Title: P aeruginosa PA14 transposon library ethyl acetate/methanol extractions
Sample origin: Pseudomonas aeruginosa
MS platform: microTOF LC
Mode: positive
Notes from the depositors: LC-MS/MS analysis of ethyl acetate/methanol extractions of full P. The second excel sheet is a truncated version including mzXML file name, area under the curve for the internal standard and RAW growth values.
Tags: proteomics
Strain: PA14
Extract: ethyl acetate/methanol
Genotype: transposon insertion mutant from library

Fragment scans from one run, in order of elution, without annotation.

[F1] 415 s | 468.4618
BEGIN PEAKS
71.087 ... 72
102.094 ... 206
186.064 ... 72
257.230 ... 72
295.315 ... 86
311.296 ... 777
312.299 ... 155
328.329 ... 292
329.286 ... 96
366.264 ... 79
368.354 ... 1000
369.354 ... 210
370.349 ... 82
427.354 ... 45
END PEAKS

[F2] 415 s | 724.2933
BEGIN PEAKS
296.335 ... 44
333.032 ... 55
335.025 ... 76
359.045 ... 128
399.081 ... 57
415.114 ... 50
416.113 ... 46
629.176 ... 44
667.199 ... 106
668.206 ... 61
669.196 ... 81
683.233 ... 1000
684.242 ... 428
685.233 ... 518
686.232 ... 128
687.243 ... 46
721.361 ... 68
722.375 ... 49
END PEAKS

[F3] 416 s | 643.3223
BEGIN PEAKS
161.138 ... 881
228.159 ... 809
235.056 ... 500
256.147 ... 762
260.158 ... 500
279.114 ... 738
282.114 ... 452
283.261 ... 1000
286.175 ... 666
288.195 ... 548
314.218 ... 834
375.149 ... 452
391.180 ... 619
457.365 ... 595
END PEAKS

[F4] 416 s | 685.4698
BEGIN PEAKS
105.069 ... 55
168.010 ... 59
175.110 ... 45
212.950 ... 57
221.071 ... 52
245.878 ... 43
315.055 ... 47
319.152 ... 45
335.051 ... 59
415.117 ... 48
643.291 ... 1000
644.295 ... 299
645.291 ... 95
660.969 ... 47
661.295 ... 57
661.454 ... 47
664.309 ... 52
683.235 ... 130
END PEAKS

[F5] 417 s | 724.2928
BEGIN PEAKS
286.177 ... 33
359.041 ... 76
360.045 ... 48
403.113 ... 33
415.116 ... 57
451.008 ... 32
495.066 ... 32
627.171 ... 77
667.199 ... 70
668.208 ... 57
669.209 ... 160
683.236 ... 1000
684.247 ... 177
685.234 ... 448
685.441 ... 59
686.227 ... 75
721.353 ... 44
722.358 ... 46
END PEAKS

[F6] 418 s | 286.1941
BEGIN PEAKS
146.060 ... 231
147.072 ... 130
159.073 ... 72
174.055 ... 92
175.064 ... 754
176.073 ... 84
186.053 ... 1000
187.053 ... 49
188.074 ... 327
189.073 ... 98
198.085 ... 98
199.118 ... 84
200.079 ... 179
202.089 ... 315
230.134 ... 81
272.144 ... 64
END PEAKS

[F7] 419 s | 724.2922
BEGIN PEAKS
223.046 ... 35
263.086 ... 46
333.035 ... 38
359.049 ... 105
361.049 ... 37
399.077 ... 48
415.108 ... 111
417.111 ... 50
433.123 ... 81
493.160 ... 70
627.179 ... 44
667.202 ... 117
669.195 ... 86
683.232 ... 1000
684.234 ... 328
685.231 ... 375
685.430 ... 69
686.231 ... 164
END PEAKS

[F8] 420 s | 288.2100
BEGIN PEAKS
130.067 ... 53
131.070 ... 43
146.059 ... 96
154.065 ... 47
158.062 ... 60
168.072 ... 51
171.085 ... 48
175.064 ... 388
176.067 ... 69
186.056 ... 798
187.065 ... 100
188.070 ... 74
189.081 ... 51
202.085 ... 152
211.102 ... 52
240.135 ... 51
256.076 ... 48
286.182 ... 1000
END PEAKS

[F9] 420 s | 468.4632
BEGIN PEAKS
95.087 ... 90
102.088 ... 90
122.128 ... 69
157.142 ... 72
172.120 ... 72
192.067 ... 63
311.294 ... 683
312.295 ... 275
328.328 ... 75
329.319 ... 84
368.353 ... 1000
369.352 ... 383
371.331 ... 75
412.370 ... 96
425.300 ... 63
427.268 ... 54
429.319 ... 69
END PEAKS

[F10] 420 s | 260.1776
BEGIN PEAKS
130.065 ... 87
146.066 ... 147
148.080 ... 138
159.061 ... 128
160.080 ... 110
174.125 ... 101
175.059 ... 1000
176.067 ... 326
186.056 ... 445
188.072 ... 358
189.081 ... 422
190.085 ... 206
258.146 ... 119
END PEAKS

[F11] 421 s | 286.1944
BEGIN PEAKS
117.061 ... 37
133.048 ... 38
146.061 ... 153
147.064 ... 43
159.065 ... 67
175.065 ... 273
176.071 ... 51
183.180 ... 34
184.075 ... 41
184.156 ... 42
186.055 ... 1000
187.065 ... 80
188.072 ... 250
189.067 ... 35
198.101 ... 55
200.069 ... 56
216.096 ... 52
284.345 ... 88
END PEAKS

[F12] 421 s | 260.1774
BEGIN PEAKS
146.064 ... 94
147.072 ... 311
159.065 ... 150
172.089 ... 150
174.058 ... 82
175.063 ... 1000
176.068 ... 124
186.059 ... 243
188.071 ... 124
189.076 ... 116
189.822 ... 79
191.106 ... 75
200.073 ... 71
241.015 ... 97
258.144 ... 303
END PEAKS

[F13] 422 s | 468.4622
BEGIN PEAKS
84.077 ... 99
116.064 ... 81
123.124 ... 73
131.947 ... 81
172.115 ... 185
268.264 ... 76
276.161 ... 78
310.299 ... 86
311.298 ... 581
312.306 ... 216
328.325 ... 115
329.306 ... 78
358.981 ... 89
368.349 ... 1000
369.345 ... 320
380.389 ... 89
409.286 ... 78
412.361 ... 78
END PEAKS

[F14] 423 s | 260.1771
BEGIN PEAKS
118.063 ... 133
146.059 ... 287
147.066 ... 262
159.069 ... 94
162.058 ... 137
172.076 ... 210
175.066 ... 1000
176.056 ... 103
184.078 ... 90
186.054 ... 94
187.062 ... 189
188.070 ... 759
189.058 ... 86
202.097 ... 137
258.149 ... 150
END PEAKS

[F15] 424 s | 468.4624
BEGIN PEAKS
85.103 ... 62
89.058 ... 75
102.094 ... 59
116.054 ... 73
172.114 ... 294
178.126 ... 68
311.298 ... 770
312.298 ... 169
313.303 ... 119
328.328 ... 167
329.320 ... 142
368.358 ... 1000
369.357 ... 208
399.417 ... 73
412.382 ... 91
413.384 ... 75
422.217 ... 78
451.414 ... 66
END PEAKS

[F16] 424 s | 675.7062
BEGIN PEAKS
97.101 ... 47
111.114 ... 46
112.122 ... 53
142.122 ... 53
151.145 ... 62
153.125 ... 45
163.148 ... 58
191.176 ... 65
198.187 ... 71
211.204 ... 47
247.249 ... 46
265.255 ... 48
303.307 ... 156
304.312 ... 57
321.316 ... 304
322.319 ... 90
338.344 ... 1000
339.348 ... 281
END PEAKS

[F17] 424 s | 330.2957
BEGIN PEAKS
91.054 ... 338
162.907 ... 312
185.890 ... 299
216.133 ... 273
240.263 ... 714
241.272 ... 260
285.184 ... 273
300.235 ... 403
314.257 ... 1000
315.240 ... 403
316.290 ... 247
END PEAKS

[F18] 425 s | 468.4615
BEGIN PEAKS
84.083 ... 50
99.119 ... 54
172.112 ... 52
179.994 ... 48
185.170 ... 46
233.154 ... 46
243.008 ... 50
287.179 ... 48
291.254 ... 56
311.297 ... 439
312.305 ... 72
313.326 ... 64
328.324 ... 207
368.351 ... 1000
369.361 ... 172
370.362 ... 48
429.325 ... 66
465.289 ... 58
END PEAKS

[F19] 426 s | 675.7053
BEGIN PEAKS
111.119 ... 154
123.117 ... 115
137.137 ... 65
153.131 ... 65
181.159 ... 82
207.209 ... 100
212.209 ... 165
226.218 ... 67
260.166 ... 69
303.302 ... 308
305.311 ... 65
320.326 ... 69
321.313 ... 295
322.314 ... 100
323.299 ... 72
338.345 ... 1000
339.339 ... 154
340.365 ... 76
END PEAKS

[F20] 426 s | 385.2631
BEGIN PEAKS
102.014 ... 200
118.972 ... 125
160.995 ... 596
231.098 ... 41
273.119 ... 1000
274.123 ... 137
275.120 ... 66
END PEAKS

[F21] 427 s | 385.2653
BEGIN PEAKS
102.012 ... 230
118.973 ... 46
160.995 ... 508
161.996 ... 38
273.120 ... 1000
274.123 ... 116
275.116 ... 51
END PEAKS

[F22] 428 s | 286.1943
BEGIN PEAKS
120.045 ... 59
143.073 ... 69
146.058 ... 232
147.067 ... 123
148.072 ... 55
152.069 ... 67
159.065 ... 112
175.062 ... 607
175.152 ... 57
176.068 ... 83
184.078 ... 64
186.057 ... 1000
187.056 ... 175
188.072 ... 292
200.072 ... 171
201.074 ... 114
202.084 ... 66
284.193 ... 66
END PEAKS

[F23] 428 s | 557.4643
BEGIN PEAKS
190.902 ... 361
234.225 ... 377
245.108 ... 328
247.820 ... 459
261.262 ... 311
272.192 ... 459
274.151 ... 328
276.192 ... 508
282.316 ... 344
292.985 ... 393
385.251 ... 1000
493.420 ... 557
513.347 ... 229
522.391 ... 344
554.372 ... 1000
555.520 ... 213
END PEAKS

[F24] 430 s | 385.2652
BEGIN PEAKS
102.012 ... 244
118.973 ... 116
160.994 ... 640
161.998 ... 36
162.990 ... 37
231.097 ... 47
273.119 ... 1000
274.123 ... 194
275.116 ... 90
END PEAKS

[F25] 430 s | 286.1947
BEGIN PEAKS
146.058 ... 415
147.070 ... 146
159.072 ... 149
162.052 ... 76
174.052 ... 183
175.064 ... 842
176.067 ... 210
184.079 ... 143
185.092 ... 67
186.056 ... 1000
188.071 ... 415
200.075 ... 217
202.086 ... 101
203.093 ... 73
226.140 ... 67
228.109 ... 85
250.162 ... 79
284.323 ... 82
END PEAKS

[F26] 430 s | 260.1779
BEGIN PEAKS
97.859 ... 68
146.061 ... 341
147.072 ... 228
159.064 ... 167
162.060 ... 93
164.063 ... 100
175.064 ... 1000
176.070 ... 280
186.055 ... 158
187.057 ... 119
188.065 ... 212
189.074 ... 74
202.086 ... 64
209.825 ... 180
226.149 ... 90
258.148 ... 77
END PEAKS

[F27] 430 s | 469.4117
BEGIN PEAKS
84.088 ... 86
102.091 ... 278
111.077 ... 139
116.055 ... 109
172.113 ... 413
266.281 ... 86
279.889 ... 90
311.294 ... 582
312.292 ... 180
328.317 ... 297
353.220 ... 109
368.347 ... 1000
369.356 ... 425
370.349 ... 98
414.392 ... 90
426.323 ... 79
430.214 ... 79
449.300 ... 90
END PEAKS

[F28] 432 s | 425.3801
BEGIN PEAKS
252.163 ... 148
299.160 ... 72
365.214 ... 83
383.326 ... 112
396.402 ... 97
407.291 ... 202
408.292 ... 87
423.327 ... 1000
END PEAKS

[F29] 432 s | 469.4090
BEGIN PEAKS
85.061 ... 273
117.061 ... 231
172.116 ... 1000
173.116 ... 214
271.277 ... 265
273.244 ... 205
299.160 ... 333
305.176 ... 171
311.295 ... 889
328.325 ... 180
368.354 ... 547
412.385 ... 231
453.853 ... 359
467.359 ... 137
END PEAKS

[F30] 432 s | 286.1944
BEGIN PEAKS
129.070 ... 83
130.061 ... 50
133.047 ... 88
146.053 ... 73
159.113 ... 73
168.824 ... 52
174.059 ... 92
175.064 ... 528
176.067 ... 119
186.057 ... 1000
187.059 ... 96
188.070 ... 248
189.066 ... 69
200.069 ... 94
202.092 ... 100
203.076 ... 73
270.188 ... 54
284.187 ... 98
END PEAKS

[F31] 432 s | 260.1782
BEGIN PEAKS
118.063 ... 227
130.072 ... 235
146.065 ... 469
147.069 ... 727
148.064 ... 257
159.065 ... 333
172.072 ... 296
174.099 ... 250
175.063 ... 1000
176.066 ... 462
183.059 ... 174
186.067 ... 538
188.072 ... 894
202.090 ... 189
258.148 ... 424
END PEAKS

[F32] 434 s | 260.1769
BEGIN PEAKS
128.045 ... 205
130.065 ... 272
146.055 ... 543
147.066 ... 344
160.072 ... 97
174.058 ... 133
175.064 ... 1000
176.069 ... 277
186.086 ... 195
188.071 ... 226
201.075 ... 179
204.096 ... 113
258.149 ... 354
END PEAKS

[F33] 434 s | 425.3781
BEGIN PEAKS
193.093 ... 37
343.170 ... 32
349.218 ... 31
391.267 ... 40
392.252 ... 48
407.293 ... 164
408.301 ... 37
422.427 ... 31
423.325 ... 1000
END PEAKS

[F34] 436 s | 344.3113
BEGIN PEAKS
122.101 ... 132
136.116 ... 84
174.134 ... 68
175.060 ... 74
185.109 ... 78
230.157 ... 324
231.163 ... 196
232.165 ... 111
235.056 ... 84
240.233 ... 165
286.208 ... 78
301.260 ... 78
312.222 ... 111
314.244 ... 172
315.259 ... 95
328.265 ... 1000
329.271 ... 477
331.279 ... 101
END PEAKS

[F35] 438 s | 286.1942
BEGIN PEAKS
79.053 ... 158
91.054 ... 134
146.063 ... 150
147.074 ... 201
158.055 ... 75
170.062 ... 87
175.065 ... 1000
176.066 ... 98
184.088 ... 75
186.060 ... 599
187.065 ... 173
188.066 ... 390
189.077 ... 126
199.056 ... 98
201.076 ... 339
212.105 ... 114
284.185 ... 142
284.321 ... 209
END PEAKS

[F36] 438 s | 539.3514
BEGIN PEAKS
197.083 ... 66
214.121 ... 74
229.163 ... 69
286.166 ... 84
302.224 ... 63
316.121 ... 53
365.193 ... 63
441.217 ... 298
442.228 ... 53
470.409 ... 55
497.282 ... 1000
498.275 ... 224
536.371 ... 55
537.391 ... 256
END PEAKS

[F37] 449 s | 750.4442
BEGIN PEAKS
223.151 ... 54
265.195 ... 68
305.232 ... 50
355.066 ... 77
387.205 ... 93
487.182 ... 52
577.515 ... 62
693.328 ... 75
694.358 ... 58
695.971 ... 60
709.377 ... 1000
710.379 ... 427
711.376 ... 424
712.382 ... 164
748.515 ... 48
END PEAKS

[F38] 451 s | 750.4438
BEGIN PEAKS
317.673 ... 76
401.189 ... 57
449.154 ... 59
487.162 ... 59
521.235 ... 80
523.237 ... 69
611.579 ... 83
653.281 ... 59
693.346 ... 87
694.352 ... 140
695.341 ... 102
696.370 ... 125
709.382 ... 1000
710.373 ... 399
711.378 ... 392
712.382 ... 161
715.358 ... 54
727.152 ... 59
END PEAKS

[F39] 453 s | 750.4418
BEGIN PEAKS
322.062 ... 40
387.192 ... 68
421.209 ... 74
489.147 ... 68
617.568 ... 44
631.442 ... 44
653.309 ... 61
654.309 ... 55
654.504 ... 76
693.347 ... 282
694.341 ... 85
707.107 ... 42
709.381 ... 1000
710.385 ... 557
711.382 ... 345
712.384 ... 227
713.365 ... 72
740.812 ... 42
END PEAKS

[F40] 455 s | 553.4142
BEGIN PEAKS
263.195 ... 81
313.179 ... 1000
314.185 ... 112
315.187 ... 129
503.478 ... 51
550.373 ... 35
550.633 ... 34
551.396 ... 34
551.622 ... 106
END PEAKS

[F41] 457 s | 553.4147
BEGIN PEAKS
263.202 ... 45
298.356 ... 51
299.350 ... 34
313.181 ... 1000
314.179 ... 171
315.184 ... 35
550.629 ... 152
551.626 ... 57
END PEAKS

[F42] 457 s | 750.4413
BEGIN PEAKS
146.054 ... 43
213.125 ... 41
217.113 ... 46
265.195 ... 50
270.092 ... 46
385.201 ... 53
420.344 ... 39
441.339 ... 64
448.141 ... 55
571.251 ... 44
654.339 ... 66
669.227 ... 92
693.345 ... 140
694.344 ... 53
709.383 ... 1000
710.390 ... 615
711.380 ... 711
712.387 ... 98
END PEAKS

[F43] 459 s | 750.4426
BEGIN PEAKS
120.969 ... 44
157.126 ... 53
269.090 ... 49
315.067 ... 69
631.495 ... 35
653.317 ... 67
693.370 ... 60
695.370 ... 55
695.958 ... 55
696.351 ... 82
708.077 ... 35
709.383 ... 1000
710.389 ... 577
711.386 ... 457
712.388 ... 242
713.408 ... 53
736.380 ... 47
741.040 ... 49
END PEAKS

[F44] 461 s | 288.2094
BEGIN PEAKS
146.063 ... 574
175.058 ... 838
176.073 ... 397
185.083 ... 397
186.050 ... 867
188.075 ... 471
202.092 ... 397
218.963 ... 309
286.181 ... 1000
END PEAKS

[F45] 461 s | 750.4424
BEGIN PEAKS
210.132 ... 54
270.188 ... 62
315.055 ... 45
441.302 ... 69
487.199 ... 47
489.269 ... 50
521.214 ... 47
617.491 ... 54
653.316 ... 52
678.331 ... 58
693.358 ... 144
694.352 ... 50
695.348 ... 91
697.219 ... 47
709.382 ... 1000
710.387 ... 646
711.387 ... 306
712.384 ... 114
END PEAKS

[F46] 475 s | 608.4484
BEGIN PEAKS
214.132 ... 625
266.979 ... 781
283.271 ... 750
299.062 ... 750
373.385 ... 625
557.880 ... 593
565.327 ... 687
565.433 ... 593
603.395 ... 625
605.411 ... 1000
END PEAKS

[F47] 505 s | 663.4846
BEGIN PEAKS
147.119 ... 55
251.048 ... 45
327.079 ... 134
363.183 ... 43
383.140 ... 230
384.145 ... 114
385.151 ... 56
439.200 ... 542
440.214 ... 84
495.261 ... 1000
496.263 ... 257
497.279 ... 76
551.326 ... 450
552.331 ... 233
607.385 ... 278
608.396 ... 121
609.401 ... 78
613.803 ... 46
END PEAKS

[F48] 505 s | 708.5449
BEGIN PEAKS
307.106 ... 65
322.198 ... 94
327.079 ... 116
383.136 ... 340
384.184 ... 76
439.201 ... 536
440.205 ... 127
495.267 ... 1000
496.266 ... 269
498.288 ... 88
551.327 ... 779
552.334 ... 283
607.386 ... 779
608.390 ... 450
609.389 ... 210
663.449 ... 382
664.471 ... 343
667.283 ... 79
END PEAKS

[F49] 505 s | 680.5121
BEGIN PEAKS
251.051 ... 46
327.114 ... 36
383.148 ... 160
439.203 ... 554
440.205 ... 170
441.208 ... 107
446.052 ... 39
495.266 ... 1000
496.266 ... 297
497.933 ... 53
551.328 ... 803
552.332 ... 199
553.342 ... 48
607.389 ... 700
608.393 ... 245
663.444 ... 144
664.448 ... 92
665.473 ... 48
END PEAKS

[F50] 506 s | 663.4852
BEGIN PEAKS
147.120 ... 51
307.108 ... 53
327.082 ... 70
383.142 ... 289
384.138 ... 65
439.201 ... 749
440.203 ... 95
495.265 ... 1000
496.272 ... 212
497.279 ... 37
510.026 ... 31
551.328 ... 900
552.330 ... 203
553.350 ... 59
607.394 ... 238
608.400 ... 186
612.875 ... 41
END PEAKS

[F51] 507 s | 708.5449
BEGIN PEAKS
266.232 ... 58
327.092 ... 39
376.813 ... 51
383.137 ... 171
439.199 ... 492
440.210 ... 151
442.202 ... 44
495.267 ... 1000
496.266 ... 309
551.331 ... 508
552.331 ... 217
554.350 ... 49
607.396 ... 738
608.391 ... 467
609.388 ... 76
663.456 ... 335
664.459 ... 234
665.471 ... 72
END PEAKS

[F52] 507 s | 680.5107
BEGIN PEAKS
105.076 ... 43
307.111 ... 67
364.169 ... 37
383.142 ... 224
438.107 ... 42
439.202 ... 633
440.203 ... 243
495.269 ... 929
496.266 ... 419
497.269 ... 60
551.333 ... 1000
552.334 ... 174
553.341 ... 36
607.394 ... 836
608.399 ... 296
663.460 ... 240
664.461 ... 76
665.460 ... 88
END PEAKS

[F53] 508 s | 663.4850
BEGIN PEAKS
90.975 ... 40
147.117 ... 60
251.046 ... 40
327.076 ... 134
328.102 ... 39
363.168 ... 62
383.142 ... 425
384.149 ... 102
439.207 ... 643
440.204 ... 142
495.267 ... 1000
496.263 ... 333
497.274 ... 61
551.328 ... 732
552.333 ... 382
553.341 ... 59
607.395 ... 209
608.384 ... 103
END PEAKS

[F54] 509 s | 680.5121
BEGIN PEAKS
383.140 ... 239
384.143 ... 76
439.065 ... 47
439.204 ... 542
440.203 ... 247
441.211 ... 59
495.267 ... 1000
496.272 ... 332
497.286 ... 55
551.329 ... 982
552.333 ... 305
553.340 ... 59
607.390 ... 806
608.395 ... 271
609.405 ... 146
619.297 ... 46
663.449 ... 308
664.460 ... 108
END PEAKS

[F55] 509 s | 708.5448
BEGIN PEAKS
148.111 ... 76
383.142 ... 118
384.168 ... 56
439.202 ... 473
440.213 ... 83
441.207 ... 105
495.267 ... 1000
496.267 ... 214
551.334 ... 788
552.334 ... 268
553.340 ... 85
607.388 ... 748
608.394 ... 228
609.407 ... 114
663.459 ... 453
664.465 ... 132
665.463 ... 58
706.449 ... 58
END PEAKS

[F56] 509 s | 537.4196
BEGIN PEAKS
294.910 ... 917
369.189 ... 1000
END PEAKS

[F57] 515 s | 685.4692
BEGIN PEAKS
171.110 ... 303
327.069 ... 192
379.718 ... 242
439.210 ... 232
440.201 ... 424
441.200 ... 212
495.262 ... 232
496.275 ... 1000
497.277 ... 414
509.622 ... 253
538.407 ... 253
552.332 ... 354
553.338 ... 232
555.354 ... 283
605.134 ... 293
608.395 ... 1000
665.473 ... 394
681.832 ... 242
END PEAKS

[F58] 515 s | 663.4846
BEGIN PEAKS
251.046 ... 36
307.109 ... 52
327.075 ... 141
383.140 ... 541
384.146 ... 76
439.204 ... 771
440.207 ... 175
441.211 ... 39
495.267 ... 1000
496.270 ... 383
497.262 ... 45
551.330 ... 863
552.328 ... 326
553.333 ... 86
575.175 ... 40
607.393 ... 385
608.392 ... 133
624.096 ... 35
END PEAKS

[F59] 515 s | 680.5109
BEGIN PEAKS
363.187 ... 66
383.144 ... 163
439.205 ... 378
440.215 ... 96
441.207 ... 58
453.990 ... 60
495.267 ... 1000
496.272 ... 262
497.266 ... 75
551.323 ... 437
552.325 ... 160
553.332 ... 77
607.389 ... 435
608.394 ... 151
609.395 ... 74
663.468 ... 185
664.451 ... 71
667.417 ... 64
END PEAKS

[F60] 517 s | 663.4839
BEGIN PEAKS
230.901 ... 38
307.103 ... 52
327.077 ... 133
383.142 ... 591
384.151 ... 107
439.203 ... 708
440.204 ... 276
441.216 ... 61
467.921 ... 44
495.264 ... 1000
496.268 ... 353
497.262 ... 52
551.325 ... 816
552.336 ... 253
553.327 ... 55
607.390 ... 402
608.393 ... 177
609.397 ... 47
END PEAKS

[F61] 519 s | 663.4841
BEGIN PEAKS
327.074 ... 86
383.144 ... 385
405.311 ... 31
439.202 ... 533
440.200 ... 141
441.060 ... 43
441.215 ... 44
495.267 ... 1000
496.267 ... 163
497.261 ... 46
551.326 ... 760
552.331 ... 247
553.311 ... 43
566.282 ... 36
577.485 ... 44
607.389 ... 366
608.392 ... 129
620.074 ... 45
END PEAKS

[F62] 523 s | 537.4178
BEGIN PEAKS
128.109 ... 1000
469.466 ... 808
END PEAKS

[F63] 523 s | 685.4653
BEGIN PEAKS
304.186 ... 704
371.158 ... 1000
433.940 ... 815
608.399 ... 1000
END PEAKS
